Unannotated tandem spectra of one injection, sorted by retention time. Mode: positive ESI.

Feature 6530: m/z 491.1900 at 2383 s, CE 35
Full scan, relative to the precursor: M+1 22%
>30%	162.9976 / 323.2431 / 311.1318 / 455.2500 / 160.9863 / 473.1768 / 341.2029
10-30%	217.0440 / 186.9949 / 175.1401 / 443.2261 / 425.1886 / 301.2196 / 291.2107
<10%	437.2703 / 319.2005 / 199.0659 / 353.3813 / 279.0868 / 331.2326 / 277.1457 / 293.2067

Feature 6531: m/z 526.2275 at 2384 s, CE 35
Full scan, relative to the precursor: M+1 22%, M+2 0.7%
>30%	491.0865 / 341.0783
10-30%	490.3203
<10%	311.0718 / 507.5384 / 473.2557 / 508.3681 / 323.1111 / 359.0638 / 161.0835 / 187.1473 / 339.2178 / 517.9904 / 364.3994 / 509.3804 / 472.5795 / 481.1384 / 162.8023 / 443.3027 / 452.9304 / 357.6663 / 365.2443

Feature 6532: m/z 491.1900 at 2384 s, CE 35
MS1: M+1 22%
>30%	163.0768 / 323.1209 / 161.1021 / 473.2800 / 311.1921 / 455.1730 / 341.1550 / 474.3851 / 217.1031
10-30%	186.9354 / 443.2277 / 324.2073 / 353.2531 / 312.1685 / 380.6562 / 301.1140 / 456.2688 / 425.2487 / 437.2655 / 358.9044 / 175.1972 / 179.0276

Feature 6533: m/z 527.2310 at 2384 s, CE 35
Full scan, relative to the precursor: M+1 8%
>30%	509.3409 / 365.2160 / 491.1044 / 492.1171
10-30%	351.2692 / 518.0054 / 462.2209 / 323.1663 / 342.0464 / 363.2285 / 187.0430
<10%	483.2204 / 403.2903 / 446.1365 / 489.3509 / 508.1224 / 499.2643 / 447.0956 / 419.0417 / 346.9977 / 466.0652 / 407.3593

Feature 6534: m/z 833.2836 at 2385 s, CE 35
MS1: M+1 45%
>30%	814.7181 / 821.2788 / 802.6258 / 660.5109 / 764.9363 / 667.2390 / 816.3970 / 657.0693 / 703.1992 / 804.0725 / 730.6141
10-30%	604.7647 / 824.9537 / 414.3921 / 385.9406 / 733.8295 / 322.2193 / 652.6520 / 713.8205 / 712.4116 / 417.4260 / 788.8151

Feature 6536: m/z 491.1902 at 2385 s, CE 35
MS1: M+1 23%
>30%	163.0642 / 323.1554 / 473.1778 / 311.1199 / 161.1007 / 455.2392 / 341.1757 / 217.1404
10-30%	187.1476 / 175.0158 / 443.1994 / 425.1557 / 291.2396 / 437.2702 / 353.2176
<10%	179.1278 / 331.0958 / 407.2927 / 301.2182 / 325.3252 / 319.1054 / 399.2865

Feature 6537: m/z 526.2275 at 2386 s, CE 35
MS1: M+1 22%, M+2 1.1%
>30%	491.1010
10-30%	341.0560 / 490.3359 / 507.8812
<10%	473.1053 / 323.3415 / 358.9421 / 311.1509 / 365.3078 / 364.2725 / 455.3014 / 187.0029 / 442.7469 / 516.5166 / 178.8090 / 508.6527 / 464.2661 / 160.8798 / 346.4243 / 352.3580 / 299.2888 / 363.2442

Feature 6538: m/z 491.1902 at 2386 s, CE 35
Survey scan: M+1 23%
>30%	163.1196 / 311.1732 / 161.0704 / 323.1779 / 473.2713 / 324.1614 / 456.3306 / 341.1795 / 455.2771 / 474.3562 / 187.0972 / 312.1373
10-30%	342.2780 / 382.8792 / 425.1255 / 217.1763 / 482.3864 / 426.2036 / 164.1128 / 162.1158 / 284.3167 / 301.0598

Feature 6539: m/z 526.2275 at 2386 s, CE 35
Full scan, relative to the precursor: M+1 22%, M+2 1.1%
>30%	509.2774 / 365.1932 / 491.1617 / 508.4317 / 492.1365
10-30%	347.1934 / 363.0921 / 462.3633 / 518.5394 / 351.1718 / 339.2889 / 359.1349 / 481.2316 / 445.3647 / 381.2706 / 447.3978 / 474.3556 / 497.3041
<10%	489.3141 / 358.2692 / 446.4465 / 463.3280

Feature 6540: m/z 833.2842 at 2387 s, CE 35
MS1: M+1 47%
>30%	815.6728 / 683.3024 / 723.6855 / 801.0270 / 789.6153 / 538.3910 / 423.2691 / 814.2553 / 787.0179 / 247.1338 / 657.1964 / 793.7180 / 578.3586
10-30%	315.2264 / 355.1627 / 457.5483 / 712.7352 / 700.2192 / 570.3176 / 427.3625 / 649.5010 / 784.3488

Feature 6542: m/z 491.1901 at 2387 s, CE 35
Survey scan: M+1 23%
>30%	162.9848 / 311.1214 / 455.1695 / 323.2249 / 161.0555 / 473.1936 / 341.1907 / 187.0453
10-30%	217.0688 / 443.1970 / 291.2471 / 175.0946 / 301.2570 / 425.2533 / 437.2898
<10%	179.1317 / 407.2844 / 279.1942 / 331.2260 / 259.1264 / 399.0435 / 199.0768

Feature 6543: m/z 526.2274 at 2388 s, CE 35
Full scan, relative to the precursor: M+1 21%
>30%	490.9320
10-30%	341.1906
<10%	323.1927 / 311.1342 / 508.4919 / 507.8023 / 473.2232 / 359.1450 / 365.3668 / 516.4633 / 161.1205 / 364.3419 / 489.2084 / 235.2319 / 517.3746 / 327.1797 / 461.3017 / 444.7561 / 362.4014 / 443.1254 / 363.1164 / 482.2703

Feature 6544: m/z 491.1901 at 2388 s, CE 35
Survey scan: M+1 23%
>30%	323.1614 / 163.0530 / 311.1602 / 160.9507 / 341.0486 / 455.2550 / 473.3105 / 474.2613
10-30%	456.2521 / 217.0545 / 324.2876 / 312.2192 / 187.0248 / 301.2113 / 342.1561 / 164.0861 / 179.0092 / 417.1593 / 443.4059 / 425.1427
<10%	175.0379 / 407.2806

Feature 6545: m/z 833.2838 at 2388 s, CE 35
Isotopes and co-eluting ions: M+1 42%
>30%	814.6710 / 818.2501 / 815.4736 / 520.6221 / 758.3828 / 401.2897 / 821.6990 / 296.1490 / 621.8381 / 298.1443 / 315.1527 / 639.0431 / 671.5681 / 538.3931 / 712.5878 / 656.6411 / 699.4002 / 571.9532 / 703.1202
10-30%	802.4948 / 737.4782 / 341.2177

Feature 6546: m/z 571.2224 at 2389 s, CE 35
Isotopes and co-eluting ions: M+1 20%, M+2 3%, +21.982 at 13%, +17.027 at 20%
>30%	377.0280 / 553.1673 / 394.9067 / 359.0158
10-30%	552.3879 / 535.2910 / 323.2306 / 561.9913 / 384.9677 / 407.2377 / 425.0093 / 534.5399 / 554.1996 / 538.5314 / 389.3038 / 496.3561
<10%	335.0323 / 547.5249 / 409.3989 / 311.1608 / 541.3172 / 527.2008

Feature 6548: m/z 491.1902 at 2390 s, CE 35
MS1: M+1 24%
>30%	162.9836 / 455.2288 / 323.1827 / 311.1951 / 473.3600 / 160.9869 / 341.1292 / 472.6559
10-30%	187.0562 / 217.1505 / 425.2083 / 301.1555 / 291.2511 / 175.0764 / 443.2909 / 358.9911 / 179.1170 / 331.2025 / 437.1611
<10%	295.0126 / 407.1814 / 283.1414

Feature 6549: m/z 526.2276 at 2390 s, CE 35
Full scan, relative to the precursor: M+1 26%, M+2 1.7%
>30%	490.9627
10-30%	340.9936
<10%	323.2373 / 516.8297 / 510.9048 / 359.2076 / 310.9406 / 508.3768 / 461.9478 / 364.2357 / 465.3521 / 365.1502 / 480.7358 / 473.1774 / 338.9811 / 363.1877 / 161.0291 / 509.4827 / 489.3209 / 291.2416 / 446.8597 / 507.4178

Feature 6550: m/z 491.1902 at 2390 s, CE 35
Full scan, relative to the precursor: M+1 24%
>30%	163.0486 / 311.1766 / 161.0840 / 323.2745 / 473.2068 / 474.3373 / 324.2189 / 455.3496 / 456.2597 / 341.0743 / 312.2245 / 217.1273
10-30%	164.1408 / 292.2519 / 187.1000 / 291.2025 / 342.1723 / 175.1467 / 359.0061 / 443.2782 / 426.2441 / 162.2029

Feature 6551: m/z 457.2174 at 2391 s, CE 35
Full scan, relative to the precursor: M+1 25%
>30%	249.1166
10-30%	411.1340
<10%	426.3634 / 130.0698 / 209.0816 / 439.2523

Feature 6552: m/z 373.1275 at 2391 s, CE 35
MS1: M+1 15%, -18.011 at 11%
>30%	355.1970 / 343.0881
10-30%	219.0217 / 354.3171 / 325.3171
<10%	313.2054 / 363.7330 / 299.2029 / 311.0706 / 329.0505 / 323.1729 / 337.1734 / 137.0638 / 237.1045 / 201.0752 / 308.0744 / 336.1285 / 343.9218 / 209.9914 / 217.1627 / 309.2029 / 331.0861

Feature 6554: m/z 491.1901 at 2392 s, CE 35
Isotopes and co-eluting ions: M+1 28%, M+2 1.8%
>30%	473.0833 / 323.2751 / 163.0759 / 341.1324 / 161.1682 / 311.1012 / 455.2296
10-30%	187.0445 / 217.0597 / 443.0645
<10%	277.1543 / 291.1617 / 425.3072 / 437.2398 / 301.2121 / 295.0317 / 199.1455 / 331.1822 / 474.1342 / 329.3365 / 407.3290 / 293.2114

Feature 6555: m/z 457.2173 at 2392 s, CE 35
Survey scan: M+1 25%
>30%	249.1486
10-30%	411.1923
<10%	426.2650 / 129.9862

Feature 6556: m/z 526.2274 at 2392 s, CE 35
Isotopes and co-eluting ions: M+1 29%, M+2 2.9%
>30%	491.1573 / 490.3427
10-30%	508.2972 / 341.1219 / 516.7581 / 365.2468 / 461.9965
<10%	364.1801 / 322.9843 / 311.1525 / 493.4297 / 358.3510 / 359.1953 / 482.3878 / 187.1162 / 507.4257 / 377.7559 / 473.1567 / 161.1879 / 179.1033 / 397.3041 / 422.3488

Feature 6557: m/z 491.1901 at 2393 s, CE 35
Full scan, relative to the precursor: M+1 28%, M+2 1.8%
>30%	163.1196 / 323.2042 / 474.2051 / 311.3618 / 324.3013 / 473.3545 / 312.2690 / 161.1084 / 342.2604 / 164.0169 / 217.1097 / 455.1966
10-30%	341.1791 / 456.3371 / 187.1658 / 363.2633 / 218.2549 / 425.2381 / 359.2876 / 407.9337 / 475.3964 / 162.0976

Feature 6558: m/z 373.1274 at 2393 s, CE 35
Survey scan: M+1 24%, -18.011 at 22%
>30%	355.2272 / 343.1798
10-30%	219.0420
<10%	329.2442 / 325.1645 / 313.3051 / 311.1864 / 337.2835 / 211.0841 / 364.0282 / 283.3057 / 341.2072 / 299.3092 / 175.1281 / 327.1696 / 310.2580 / 231.2373 / 323.3422 / 201.0999 / 137.0061 / 225.1394 / 246.2997

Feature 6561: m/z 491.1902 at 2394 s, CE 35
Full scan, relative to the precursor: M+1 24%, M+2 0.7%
>30%	473.3204 / 455.3459 / 163.0297 / 323.2545 / 311.2014 / 341.2364 / 443.1488 / 160.9911 / 472.2960
10-30%	359.0550 / 217.1552 / 175.0935 / 425.1104 / 187.1508 / 445.1262 / 329.1824 / 474.4890 / 279.0985 / 325.3120 / 301.2741
<10%	275.2307 / 404.3655

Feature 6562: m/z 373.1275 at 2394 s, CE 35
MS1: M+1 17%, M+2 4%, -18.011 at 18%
>30%	355.1820 / 343.1481
10-30%	219.0909
<10%	325.2668 / 313.1727 / 299.2021 / 329.0942 / 327.2324 / 363.8501 / 311.1651 / 323.1960 / 201.1611 / 310.0774 / 279.0688 / 337.2035 / 136.9009 / 364.8741 / 175.0794 / 340.3423 / 266.2974 / 284.1591 / 308.3831

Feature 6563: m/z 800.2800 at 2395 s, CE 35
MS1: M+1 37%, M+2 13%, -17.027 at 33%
>30%	410.9000 / 393.2877 / 319.1182 / 374.9542 / 441.1728 / 357.0900 / 248.8763 / 230.9973
10-30%	301.2329 / 671.4086 / 781.3892 / 405.3182 / 459.2755 / 725.1417 / 536.8015 / 697.4862 / 640.4877 / 422.4161 / 542.6166 / 756.3629 / 273.0759 / 782.3848

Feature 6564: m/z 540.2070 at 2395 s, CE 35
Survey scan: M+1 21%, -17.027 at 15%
>30%	522.3030 / 372.8878 / 504.6636 / 382.3700
10-30%	355.1666 / 478.5298 / 417.2257 / 398.0104 / 343.0904 / 509.4115 / 378.2227 / 391.1346 / 399.2401 / 486.3921 / 530.5518 / 418.3940 / 249.1927 / 433.9499
<10%	341.6824 / 393.0242 / 410.8137 / 480.1760

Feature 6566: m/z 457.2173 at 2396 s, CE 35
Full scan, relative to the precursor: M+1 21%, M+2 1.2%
>30%	249.1017
10-30%	411.1820
<10%	426.2848 / 130.0372

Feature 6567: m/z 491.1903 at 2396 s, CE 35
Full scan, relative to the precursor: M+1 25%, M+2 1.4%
>30%	473.1573 / 163.0576 / 455.3233 / 323.2660 / 311.2294 / 161.0945 / 341.1772 / 187.0721
10-30%	175.0361 / 472.2910 / 437.2685 / 445.0780 / 474.3859 / 454.0204 / 358.8591 / 217.2188 / 271.2223 / 480.0131
<10%	443.2867 / 329.1375 / 295.2602 / 476.7347

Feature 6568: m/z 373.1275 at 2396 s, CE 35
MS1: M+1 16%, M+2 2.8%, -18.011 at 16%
>30%	355.2122 / 343.1429
10-30%	219.0919
<10%	325.2631 / 313.3674 / 311.2150 / 363.7578 / 329.2611 / 323.2504 / 337.1771 / 175.1511 / 249.0983 / 327.1693 / 336.3266 / 355.9697 / 322.3313 / 344.8507 / 331.3199 / 309.2864 / 137.0293 / 242.2076 / 340.2813

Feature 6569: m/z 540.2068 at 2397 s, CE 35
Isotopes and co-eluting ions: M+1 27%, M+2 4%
>30%	522.4239 / 372.9801 / 504.9025 / 382.3042 / 355.1686
10-30%	531.1727 / 499.6588 / 521.2356 / 503.8517
<10%	249.0701 / 495.2324 / 486.1191 / 512.7582 / 390.7592 / 360.4304 / 378.2161 / 473.8641 / 343.1305 / 219.0891 / 523.7333 / 361.1989 / 491.5728

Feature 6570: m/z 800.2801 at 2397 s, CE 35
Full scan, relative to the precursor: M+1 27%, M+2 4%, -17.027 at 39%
>30%	393.0735 / 410.7642 / 375.0802 / 458.9278 / 231.1001
10-30%	319.1395 / 392.3941 / 405.2850 / 440.9966 / 596.4268 / 423.1430 / 357.1463 / 249.0908 / 781.2290
<10%	671.2548 / 287.2211 / 782.3915 / 253.0868 / 301.1516 / 289.0549 / 333.9341 / 343.0156

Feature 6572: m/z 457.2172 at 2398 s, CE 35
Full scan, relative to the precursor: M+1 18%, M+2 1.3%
>30%	249.1091
10-30%	411.2162
<10%	426.2813 / 130.1194

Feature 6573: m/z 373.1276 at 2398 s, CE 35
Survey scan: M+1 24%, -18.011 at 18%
>30%	355.2959 / 343.0947
10-30%	219.0180 / 354.6871
<10%	299.1604 / 313.0983 / 325.2195 / 311.3488 / 329.1780 / 337.1206 / 323.1242 / 175.0858 / 279.2703 / 341.2578 / 358.0090 / 308.2215 / 363.1694 / 364.3770 / 207.2546 / 345.6657 / 293.0449 / 344.9007

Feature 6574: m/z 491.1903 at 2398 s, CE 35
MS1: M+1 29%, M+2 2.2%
>30%	473.2504 / 163.1226 / 455.2554 / 472.3127 / 311.2043 / 161.0584
10-30%	323.1942 / 217.1539 / 262.2202 / 482.4242 / 329.2080 / 319.3821 / 341.1012 / 454.3657 / 442.5023 / 425.4500 / 301.2282 / 359.3946
<10%	179.0354 / 477.0049 / 474.4630 / 459.4245

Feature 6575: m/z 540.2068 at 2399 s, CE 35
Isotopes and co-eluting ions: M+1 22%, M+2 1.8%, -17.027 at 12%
>30%	373.2418 / 522.3985 / 504.6028 / 355.1039 / 382.3622 / 521.7178
10-30%	417.1356 / 343.2789 / 503.2460 / 356.7624 / 388.3664 / 390.7194 / 354.2787 / 175.9904 / 523.3786 / 530.6003
<10%	376.4401 / 393.0609 / 474.4911 / 520.9390 / 505.2547 / 403.2361

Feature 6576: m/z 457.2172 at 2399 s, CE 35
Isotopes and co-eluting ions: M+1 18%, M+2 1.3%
>30%	249.1333
10-30%	250.2141 / 411.1859
<10%	426.3009 / 412.2828 / 130.1220 / 427.3672 / 439.3215

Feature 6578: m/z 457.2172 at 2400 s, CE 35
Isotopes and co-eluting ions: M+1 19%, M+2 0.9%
>30%	249.1218
10-30%	411.2239
<10%	426.3409 / 130.1019

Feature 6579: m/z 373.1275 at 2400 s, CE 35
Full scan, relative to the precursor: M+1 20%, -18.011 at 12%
>30%	355.1712 / 343.0850
10-30%	219.0013 / 325.2203
<10%	313.2117 / 329.2639 / 299.2765 / 337.2458 / 200.9926 / 310.2066 / 311.1919 / 322.9998 / 137.1210 / 364.4238 / 326.9330 / 274.3042 / 207.1446 / 332.3438 / 344.1934 / 174.8202 / 242.2225 / 249.3041

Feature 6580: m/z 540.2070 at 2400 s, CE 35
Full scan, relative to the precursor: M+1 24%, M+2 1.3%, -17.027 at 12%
>30%	372.9608 / 504.5632 / 522.2482 / 355.1730
10-30%	505.1926 / 382.3393 / 343.1193 / 521.3073
<10%	513.3041 / 475.0710 / 417.3057 / 496.4091 / 360.3026 / 528.5617 / 469.4567 / 390.1694 / 399.2023 / 500.4863 / 324.1926 / 530.7938 / 411.2106 / 233.2082

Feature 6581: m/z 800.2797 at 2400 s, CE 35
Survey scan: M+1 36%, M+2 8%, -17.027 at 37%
>30%	392.8860 / 410.9116 / 374.9869 / 319.2717
10-30%	231.0091 / 458.9235 / 441.0286 / 405.2265 / 248.9114
<10%	671.2725 / 782.9127 / 357.0468 / 572.8535 / 745.5155 / 668.4285 / 409.1245 / 781.2859 / 677.8156 / 580.8627 / 457.6902 / 555.6665 / 782.1876

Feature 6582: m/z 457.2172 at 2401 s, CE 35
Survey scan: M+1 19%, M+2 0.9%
>30%	249.1199 / 250.1995
<10%	411.1746 / 426.2446 / 412.2169 / 129.9661 / 427.3150 / 439.3040

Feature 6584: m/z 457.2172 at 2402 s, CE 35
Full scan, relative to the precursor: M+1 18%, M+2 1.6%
>30%	249.0842
10-30%	411.1376
<10%	426.3847 / 130.1270

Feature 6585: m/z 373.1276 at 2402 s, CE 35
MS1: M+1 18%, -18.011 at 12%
>30%	355.3103 / 343.0824
10-30%	354.6660 / 219.0643 / 325.2537 / 313.2481
<10%	299.2137 / 329.2429 / 311.2486 / 323.2139 / 337.2425 / 327.0737 / 201.0536 / 248.8479 / 137.0443 / 282.9761 / 265.2340 / 331.0481 / 345.2989 / 314.9811 / 207.2536 / 308.9413

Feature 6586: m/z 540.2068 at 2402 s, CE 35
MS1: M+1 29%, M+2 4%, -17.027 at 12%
>30%	373.0795 / 504.7426 / 355.2107 / 522.2834
10-30%	521.4740 / 372.3916 / 496.2507 / 490.9490
<10%	416.8619 / 378.1544 / 390.3862 / 486.5730 / 411.1548 / 343.3115 / 400.4007 / 478.4888 / 382.1273 / 495.4483 / 219.1468 / 381.1417 / 505.3622 / 467.0997

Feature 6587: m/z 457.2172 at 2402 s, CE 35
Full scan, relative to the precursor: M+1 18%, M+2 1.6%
>30%	249.1333
10-30%	411.1516
<10%	250.1615 / 426.3029 / 130.0920 / 412.2292 / 427.4097

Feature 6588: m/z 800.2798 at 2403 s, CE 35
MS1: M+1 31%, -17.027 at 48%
>30%	392.9103 / 410.9321 / 375.1163
10-30%	459.1921 / 319.1464 / 405.1481 / 441.0161 / 231.2811 / 248.8511 / 273.2821 / 755.8748 / 536.9056 / 781.5266
<10%	674.0186 / 671.4324 / 458.5195 / 753.0954 / 357.1112 / 788.0597 / 764.1857 / 423.1973 / 519.2487

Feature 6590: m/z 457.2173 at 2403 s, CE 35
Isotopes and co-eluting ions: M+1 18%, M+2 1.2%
>30%	249.1327
10-30%	411.2220
<10%	426.3011 / 130.0840

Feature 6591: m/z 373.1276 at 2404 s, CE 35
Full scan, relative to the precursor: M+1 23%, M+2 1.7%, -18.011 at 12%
>30%	355.1809 / 343.0574
10-30%	219.0682 / 325.1598
<10%	313.2153 / 311.2950 / 323.1586 / 201.1292 / 310.3197 / 337.2386 / 137.0634 / 231.1308 / 331.2213 / 329.2446 / 299.2412 / 175.1051 / 309.3837 / 297.3572 / 163.0149

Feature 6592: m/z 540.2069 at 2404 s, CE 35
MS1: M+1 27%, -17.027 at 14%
>30%	373.0498 / 522.3408 / 504.8782 / 504.2692
10-30%	382.2468 / 355.4091 / 293.0773 / 505.5560 / 496.2919 / 378.3037 / 343.0731
<10%	459.1314 / 494.0882 / 393.2856 / 354.7746 / 531.4418 / 478.2390 / 452.4158 / 475.5389 / 267.2073 / 399.2932 / 510.7014

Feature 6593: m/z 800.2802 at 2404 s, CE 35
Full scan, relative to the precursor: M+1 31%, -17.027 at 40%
>30%	393.0436 / 410.7866 / 374.8104 / 319.2614
10-30%	357.2372 / 249.0346 / 441.0892 / 458.8820 / 231.1167
<10%	405.3259 / 782.6984 / 253.1289 / 510.1369 / 423.2600 / 684.4338 / 519.0281 / 234.2118 / 223.1919 / 387.2878 / 537.2830 / 555.0748 / 676.9285

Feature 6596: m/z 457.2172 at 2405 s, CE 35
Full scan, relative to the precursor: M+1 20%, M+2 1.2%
>30%	249.1214
10-30%	411.1475
<10%	426.3185 / 130.0170

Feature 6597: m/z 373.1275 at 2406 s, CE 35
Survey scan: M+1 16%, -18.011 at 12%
>30%	355.2096 / 343.0700
10-30%	219.1082 / 325.1999
<10%	311.3231 / 337.2458 / 299.1851 / 342.4050 / 323.1313 / 329.1745 / 313.2591 / 201.0627 / 331.2039 / 310.3258 / 136.9982 / 300.3017 / 307.8134 / 207.0378 / 281.2308 / 352.3627 / 174.9940 / 284.3394

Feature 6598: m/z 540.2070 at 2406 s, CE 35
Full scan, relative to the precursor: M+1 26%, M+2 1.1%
>30%	372.9185 / 522.2156 / 355.0507
10-30%	382.4664 / 521.4021 / 504.4960 / 530.8630 / 486.6867 / 505.2676
<10%	378.3158 / 496.1785 / 219.0455 / 474.7452 / 447.5338 / 403.1963 / 440.7889 / 452.4056 / 459.4477 / 343.3526 / 361.1101 / 386.3444 / 328.7427

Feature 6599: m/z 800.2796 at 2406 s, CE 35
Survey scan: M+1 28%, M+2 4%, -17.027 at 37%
>30%	410.9627 / 393.2931 / 392.6748 / 375.1401 / 319.1199 / 459.1819
10-30%	781.3526 / 231.0503 / 441.2037 / 537.2966 / 519.0557 / 273.1223 / 253.1207 / 249.1212 / 458.3196 / 737.6154 / 357.2020
<10%	415.1703 / 405.1827 / 423.4633 / 314.9535 / 349.2801

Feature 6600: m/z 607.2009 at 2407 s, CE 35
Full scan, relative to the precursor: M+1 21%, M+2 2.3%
>30%	588.2673 / 589.2089 / 561.1065 / 571.3635
10-30%	431.3275 / 344.2238 / 501.3531 / 445.1470 / 392.3285 / 473.5317 / 570.3950 / 410.9303 / 590.3036 / 562.0131 / 293.0518 / 597.5867 / 231.0924 / 415.4243
<10%	441.4160 / 491.2802 / 489.1243 / 437.0708

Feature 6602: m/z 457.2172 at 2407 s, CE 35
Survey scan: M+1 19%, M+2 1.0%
>30%	249.1058
10-30%	411.1526
<10%	426.2728 / 130.0198

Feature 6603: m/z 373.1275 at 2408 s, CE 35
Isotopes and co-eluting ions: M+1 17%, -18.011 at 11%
>30%	355.2743 / 343.0906
10-30%	325.1569 / 219.0850
<10%	313.1119 / 311.0871 / 300.1528 / 310.2012 / 323.1790 / 329.2808 / 242.1607 / 201.1375 / 299.1399 / 367.4367 / 337.2668 / 350.4182 / 307.9099 / 281.3317 / 364.2639 / 274.2321 / 277.1990 / 148.1156

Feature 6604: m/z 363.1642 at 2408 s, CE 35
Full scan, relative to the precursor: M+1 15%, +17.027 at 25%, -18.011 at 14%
>30%	345.1137
10-30%	182.9420
<10%	201.0229 / 327.2151 / 165.0707 / 154.9903 / 353.2685

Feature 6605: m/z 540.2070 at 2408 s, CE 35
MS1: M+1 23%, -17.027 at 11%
>30%	522.3240 / 373.0176 / 504.5512
10-30%	382.1173 / 355.1978 / 343.1955 / 518.1806 / 219.1484
<10%	208.9731 / 531.2920 / 404.3304 / 392.0536 / 335.9753 / 376.8728 / 432.4067 / 321.3580 / 363.2688 / 417.3355 / 478.4482 / 346.9245 / 466.3574 / 438.0333

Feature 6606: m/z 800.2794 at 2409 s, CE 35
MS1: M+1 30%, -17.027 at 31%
>30%	392.8848 / 411.1494
10-30%	755.6696 / 375.0498 / 319.1190 / 459.0300 / 339.1887 / 782.4539 / 441.1484 / 405.3907 / 230.8992 / 495.2701
<10%	781.6743 / 423.1375 / 737.6733 / 287.2065 / 248.1662 / 740.0021 / 519.3652 / 357.2252 / 249.2953 / 422.1943

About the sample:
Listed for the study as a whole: Petroselinum crispum, blank sample
MS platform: LTQ-FT (Thermo Fisher Scientific)
This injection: organism: Petroselinum crispum; treatment: cultivation shelf grown, 34S labeled; cultivar: Paramount
Project: LC-MS analysis of parsley
Repository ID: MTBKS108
